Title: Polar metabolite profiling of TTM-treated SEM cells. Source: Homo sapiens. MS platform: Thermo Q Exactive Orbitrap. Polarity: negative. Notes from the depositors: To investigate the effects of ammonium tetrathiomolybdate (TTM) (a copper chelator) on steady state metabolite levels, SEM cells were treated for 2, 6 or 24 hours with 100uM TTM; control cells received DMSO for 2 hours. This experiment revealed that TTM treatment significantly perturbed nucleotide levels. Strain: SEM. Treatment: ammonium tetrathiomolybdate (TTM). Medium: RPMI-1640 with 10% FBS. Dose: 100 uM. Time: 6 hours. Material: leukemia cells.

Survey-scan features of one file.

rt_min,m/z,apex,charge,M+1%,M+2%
10.76,309.063,7.0e6,-,-,-
10.76,198.004,5.2e6,1,9,-
10.78,279.052,1.6e7,1,8,-
10.78,165.040,1.2e7,-,-,-
10.78,351.037,1.2e7,1,12,-
10.78,257.981,6.9e6,-,-,-
10.78,307.047,6.0e6,-,-,-
10.78,249.042,5.4e6,-,-,-
10.78,277.037,4.1e6,-,-,-
10.82,393.011,8.8e7,1,13,4
10.82,217.035,3.2e7,1,9,-
10.82,392.015,2.2e7,-,-,-
10.82,119.035,5.9e6,-,-,-
10.84,311.061,1.7e7,1,11,-
10.84,379.032,1.1e7,1,14,-
10.90,135.030,4.3e8,1,5,1
10.90,423.022,2.8e8,1,14,4
10.90,422.025,6.9e7,-,-,-
10.90,191.019,2.6e7,-,-,-
10.90,153.996,1.3e7,-,-,-
10.90,565.048,6.3e6,1,18,6
10.90,407.027,5.7e6,1,14,-
10.90,261.024,4.6e6,1,10,-
10.92,207.014,1.2e8,1,6,2
10.96,415.036,5.7e6,1,17,4
11.00,279.035,6.2e6,1,10,-
11.01,136.033,1.5e7,-,-,-
11.01,273.024,1.1e7,1,11,-
11.01,176.020,4.5e6,1,8,-
11.01,104.035,4.0e6,-,-,-
11.05,309.046,7.3e6,1,11,-
11.05,221.030,5.3e6,-,-,-
11.17,249.024,5.7e6,1,9,-
11.17,305.051,4.3e6,-,-,-
11.19,94.980,1.0e7,-,-,-
11.21,153.996,1.6e7,-,-,-
11.21,341.072,5.4e6,1,12,6
11.23,182.009,5.1e6,1,9,-
11.25,304.995,4.7e6,1,10,-
11.25,72.993,4.2e6,-,-,-
11.27,334.009,1.7e7,-,-,-
11.29,335.006,6.9e7,1,10,3
11.31,149.009,6.9e6,-,-,-
11.34,246.990,1.7e8,1,6,2
11.34,245.993,4.0e7,-,-,-
11.34,75.009,1.7e7,1,3,-
11.34,263.021,1.4e7,1,6,-
11.34,280.960,7.0e6,1,7,3
11.34,203.000,5.2e6,1,5,-
11.34,293.031,3.9e6,-,-,-
11.36,118.998,4.2e8,1,3,1
11.36,149.009,8.6e6,1,5,-
11.36,72.993,8.4e6,-,-,-
11.36,358.937,5.9e6,1,10,7
11.40,105.019,1.0e7,-,-,-
11.40,291.016,4.6e6,-,-,-
11.42,153.996,1.5e7,-,-,-
11.42,94.980,1.1e7,-,-,-
11.46,303.035,4.6e6,1,13,-
11.48,165.040,1.8e7,-,-,-
11.50,335.042,9.3e6,1,11,-
11.54,337.021,1.7e7,1,10,3
11.54,336.025,4.0e6,-,-,-
11.56,88.988,1.7e8,-,-,-
11.56,165.040,5.9e7,1,6,1
11.56,279.035,7.0e6,1,10,-
11.56,425.037,5.8e6,1,14,-
11.56,427.053,4.2e6,1,15,-
11.58,209.030,3.6e7,1,7,2
11.60,179.019,7.8e6,-,-,-
11.62,307.011,4.8e7,1,9,3
11.62,306.014,1.2e7,-,-,-
11.62,304.995,1.1e7,1,8,-
11.62,233.010,8.5e6,1,6,-
11.62,277.000,8.2e6,1,8,-
11.64,88.988,3.7e8,1,2,1
11.69,132.995,4.5e6,-,-,-
11.71,220.939,7.8e7,1,3,4
11.71,298.916,3.8e7,-,-,-
11.71,148.954,1.8e7,1,2,3
11.71,204.979,5.6e6,-,-,-
11.73,88.988,3.7e8,-,-,-
11.77,482.960,7.0e6,1,11,4
11.83,88.988,2.7e8,-,-,-
11.85,219.014,1.0e7,1,9,-
11.85,210.972,3.7e6,-,-,-
11.87,115.003,4.4e6,1,5,-
11.87,276.035,3.8e6,1,12,-
11.93,232.046,9.4e6,-,-,-
11.99,135.030,1.2e7,-,-,-
12.05,248.041,3.5e7,-,-,-
12.06,204.051,1.7e7,1,8,1
12.10,221.030,2.5e7,1,8,1
12.10,94.980,1.0e7,-,-,-
12.10,173.009,4.1e6,1,7,-
12.20,153.996,2.6e7,-,-,-
12.22,191.019,6.7e7,1,7,2
12.22,118.998,5.4e6,-,-,-
12.26,249.025,1.1e7,1,10,2
12.26,175.024,3.7e6,1,7,-
12.36,135.030,1.2e7,-,-,-
12.36,118.998,4.5e6,-,-,-
12.40,153.996,4.8e7,1,7,4
12.40,319.030,3.0e7,1,12,2
12.40,106.996,9.6e6,1,7,5
12.40,123.998,5.7e6,1,7,-
12.42,197.986,7.5e7,1,7,4
12.42,458.902,4.3e6,1,18,48
12.60,307.030,1.9e7,1,12,3
12.60,117.019,9.1e6,1,5,-
12.60,129.019,5.1e6,1,6,-
12.60,203.019,4.9e6,1,9,-
12.71,349.041,1.1e7,1,12,3
12.77,135.030,1.1e7,-,-,-
12.87,189.004,3.3e7,1,6,1
12.95,197.009,5.3e6,1,9,-
12.97,116.983,8.3e6,-,-,-
13.09,307.030,1.5e7,1,11,3
13.13,231.014,1.7e7,1,10,-
13.13,159.030,1.2e7,1,7,-
13.21,277.019,1.8e7,1,10,2
13.32,337.041,1.6e7,-,-,-
13.32,94.980,1.2e7,-,-,-
13.60,320.062,2.5e7,1,13,2
13.60,302.051,1.0e7,1,12,2
13.78,135.030,7.3e6,-,-,-
13.78,157.014,4.4e6,1,7,-
14.25,135.030,7.6e6,-,-,-
14.39,172.958,4.8e6,-,-,-
14.41,94.980,1.1e7,-,-,-
14.45,173.104,4.8e6,1,7,-
14.49,135.030,7.4e6,-,-,-
14.49,172.958,4.8e6,-,-,-
14.66,194.905,7.5e6,-,-,-
14.68,172.958,5.8e6,-,-,-
14.86,172.958,5.3e6,-,-,-
15.02,172.958,6.1e6,-,-,-
15.08,271.009,2.0e7,1,11,2
15.24,135.030,1.0e7,-,-,-
15.24,88.988,5.4e6,-,-,-
15.32,172.957,6.4e6,-,-,-
15.36,94.980,1.2e7,-,-,-
15.38,135.030,1.5e7,-,-,-
15.38,191.019,4.7e6,1,6,-
15.48,94.980,1.2e7,-,-,-
16.05,94.980,1.1e7,-,-,-
16.25,94.980,1.1e7,-,-,-
16.25,172.957,6.0e6,-,-,-
16.27,194.905,6.6e6,-,-,-
16.45,153.997,3.9e6,-,-,-
16.51,172.958,7.5e6,-,-,-
16.57,172.957,7.6e6,-,-,-
16.61,135.030,1.0e7,-,-,-
16.61,88.988,3.9e6,-,-,-
16.61,288.949,3.8e6,-,-,-
16.71,153.997,3.7e6,-,-,-
16.75,94.980,1.2e7,-,-,-
16.79,172.958,7.9e6,-,-,-
16.87,94.980,1.2e7,-,-,-
16.89,172.958,7.9e6,-,-,-
17.07,94.980,1.2e7,-,-,-
17.15,172.958,8.1e6,-,-,-
17.25,135.030,1.6e7,-,-,-
17.25,364.990,6.5e6,1,13,8
17.25,88.988,5.5e6,-,-,-
17.25,153.997,5.1e6,-,-,-
17.25,165.040,4.5e6,1,5,-
17.45,94.980,1.1e7,-,-,-
17.59,172.958,8.5e6,-,-,-
17.85,172.958,8.3e6,-,-,-
17.97,153.996,3.8e6,-,-,-
17.99,94.980,1.2e7,-,-,-
18.03,135.030,1.1e7,-,-,-
18.23,162.960,4.3e6,-,-,-
18.36,100.985,2.6e7,-,-,-
18.36,80.012,5.0e6,-,-,-
18.44,80.012,8.4e6,-,-,-
18.48,144.975,6.2e6,-,-,-
18.52,202.952,4.9e6,-,-,-
18.55,268.923,4.6e7,-,-,-
18.55,824.726,9.7e6,1,12,7
18.55,80.012,9.2e6,1,3,-
18.55,256.926,4.1e6,1,6,-
18.57,162.960,1.6e8,1,1,1
18.57,294.903,6.8e7,1,4,2
18.57,347.885,2.2e7,1,6,-
18.57,367.881,2.0e7,1,6,-
18.57,612.797,1.8e7,1,8,3
18.57,930.690,4.6e6,1,15,8
18.59,228.931,1.4e8,1,3,2
18.59,334.895,8.9e7,1,4,2
18.59,400.867,8.6e7,1,5,2
18.59,188.939,5.0e7,1,3,1
18.59,440.859,3.6e7,1,5,-
18.59,166.957,2.9e7,1,3,-
18.59,506.831,1.9e7,-,-,-
18.59,546.823,1.3e7,1,7,4
18.59,206.949,7.8e6,1,3,2
18.59,312.913,7.4e6,1,4,3
18.59,718.762,6.8e6,1,8,4
